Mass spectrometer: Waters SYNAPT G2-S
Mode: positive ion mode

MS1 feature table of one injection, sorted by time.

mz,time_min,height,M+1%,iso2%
753.439,12.95,2.3e2,-,-
760.570,12.95,2.2e2,-,-
740.639,12.95,2.2e2,-,-
395.168,12.97,8.4e2,-,-
864.677,12.97,7.9e2,-,-
997.765,12.97,7.9e2,-,-
536.612,12.97,5.4e2,-,-
745.544,12.97,4.7e2,-,-
717.504,12.97,4.1e2,-,-
790.662,12.97,3.5e2,64,-
670.558,12.97,3.2e2,-,-
809.620,12.97,3.0e2,-,-
776.625,12.97,2.4e2,-,-
678.521,12.97,2.2e2,-,-
814.592,12.98,6.9e2,42,-
719.528,12.98,6.8e2,-,-
811.588,12.98,6.0e2,-,-
677.482,12.98,5.2e2,-,-
664.510,12.98,5.0e2,-,-
903.623,12.98,5.0e2,-,-
622.369,12.98,3.6e2,-,-
973.660,12.98,3.5e2,80,-
627.430,12.98,3.4e2,-,-
739.585,12.98,3.3e2,-,-
635.486,12.98,3.2e2,-,-
570.462,12.98,3.2e2,-,-
121.040,12.98,3.0e2,-,-
166.098,12.98,2.7e2,-,-
307.116,12.98,2.4e2,-,-
578.446,12.98,2.3e2,-,-
732.514,13.00,1.0e3,-,-
645.464,13.00,6.7e2,-,-
792.667,13.00,5.1e2,-,-
561.362,13.00,4.1e2,-,-
973.652,13.00,3.9e2,73,-
701.524,13.00,3.8e2,-,-
728.604,13.00,3.3e2,-,-
610.188,13.00,3.3e2,-,-
727.543,13.00,3.2e2,-,-
334.340,13.00,3.1e2,-,-
